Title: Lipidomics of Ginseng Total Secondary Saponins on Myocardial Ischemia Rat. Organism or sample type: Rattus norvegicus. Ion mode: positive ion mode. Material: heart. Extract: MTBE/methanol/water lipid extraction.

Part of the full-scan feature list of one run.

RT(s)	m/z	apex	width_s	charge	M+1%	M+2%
464	514.293	1.3e5	6	-	-	-
464	524.275	1.2e5	5	-	-	-
466	1029.594	6.0e4	4	-	-	-
467	528.308	4.1e5	5	1	24	-
467	496.340	1.5e6	6	1	25	1
467	466.293	8.2e4	7	-	-	-
467	518.322	7.3e4	6	-	-	-
467	974.552	6.8e4	5	-	-	-
469	968.598	9.5e4	5	-	-	-
469	944.599	4.8e4	5	-	-	-
469	449.266	3.9e4	6	-	-	-
470	490.293	2.0e5	8	1	27	-
470	473.266	8.0e4	7	1	32	-
471	546.355	1.1e5	7	1	30	-
471	495.248	4.0e4	5	-	-	-
472	570.355	1.2e5	6	1	33	-
472	502.314	1.9e4	6	-	-	-
473	454.293	4.2e4	5	-	-	-
474	679.511	1.7e4	5	-	-	-
474	1000.568	1.5e4	5	-	-	-
475	528.308	3.6e5	7	1	31	5
475	1055.611	1.8e4	5	-	-	-
475	574.314	1.7e4	5	-	-	-
476	550.290	4.6e4	6	-	-	-
476	504.308	3.0e4	6	-	-	-
479	524.298	2.0e4	6	-	-	-
480	497.331	3.3e4	5	-	-	-
481	496.339	3.0e6	6	1	26	2
481	518.322	2.9e5	6	1	25	-
481	991.672	1.9e5	5	1	53	-
481	1013.655	5.8e4	5	1	56	-
481	1023.641	2.2e4	10	1	88	-
482	522.334	2.0e4	7	-	-	-
483	1017.689	8.6e4	4	1	44	-
483	949.625	3.7e4	5	-	-	-
483	516.309	2.9e4	5	-	-	-
484	522.341	4.4e4	5	-	-	-
486	522.355	1.5e6	9	1	30	4
486	476.275	3.1e4	9	-	-	-
486	550.290	1.8e4	8	-	-	-
487	454.293	2.4e5	6	1	22	-
487	975.641	8.2e4	6	1	65	-
487	545.340	4.9e4	8	-	-	-
487	907.578	3.8e4	5	-	-	-
487	1043.703	2.9e4	6	1	72	-
487	462.358	2.7e4	5	-	-	-
488	792.594	1.5e4	55	-	-	-
489	544.337	1.6e5	9	-	-	-
489	548.352	2.6e4	6	-	-	-
489	528.330	2.5e4	6	-	-	-
491	481.312	3.6e4	6	-	-	-
495	572.371	2.2e5	6	1	30	-
495	528.308	1.5e5	8	-	-	-
495	425.266	1.3e5	6	1	16	-
495	442.293	1.3e5	6	1	23	-
495	447.248	4.0e4	6	-	-	-
495	946.615	3.4e4	6	-	-	-
495	407.256	3.2e4	6	-	-	-
496	968.597	2.3e4	5	-	-	-
500	522.355	1.4e6	7	1	28	3
500	544.337	1.8e5	6	1	26	-
500	1001.657	1.5e4	6	-	-	-
500	530.324	7.0e5	6	1	29	4
500	552.306	7.1e4	6	1	33	-
503	482.361	6.8e4	7	-	-	-
503	1009.625	4.6e4	5	1	35	-
503	548.371	4.3e4	6	-	-	-
504	480.308	2.3e5	7	1	26	-
505	502.290	4.5e4	6	-	-	-
505	573.374	2.5e4	6	-	-	-
505	959.610	1.9e4	6	-	-	-
506	425.215	5.5e4	6	1	27	-
506	420.259	1.5e4	8	-	-	-
507	827.439	4.2e4	5	1	51	-
507	510.355	1.2e4	8	-	-	-
508	403.232	8.3e4	7	1	22	-
508	440.314	2.8e4	5	-	-	-
511	530.324	5.0e5	7	1	27	-
511	552.306	5.8e4	8	1	40	-
511	451.282	2.9e4	8	-	-	-
511	1059.642	2.8e4	5	-	-	-
511	980.598	2.1e4	5	-	-	-
513	644.207	2.2e5	21	-	-	-
513	704.265	1.7e5	21	1	40	10
513	468.308	6.4e4	6	1	18	-
513	685.234	3.4e4	21	1	49	-
513	473.264	1.4e4	6	-	-	-
513	702.269	1.1e4	13	-	-	-
513	510.355	7.3e4	6	1	24	-
513	679.511	2.7e4	12	-	-	-
513	646.214	1.7e4	13	-	-	-
513	458.384	1.6e4	12	-	-	-
513	642.212	1.4e4	24	-	-	-
515	548.371	3.2e4	7	-	-	-
516	712.195	1.3e5	20	1	36	8
516	618.361	1.1e5	7	1	27	-
516	645.211	8.9e4	20	-	-	-
516	601.334	7.8e4	7	1	35	-
516	623.316	3.9e4	6	-	-	-
516	583.324	2.4e4	7	-	-	-
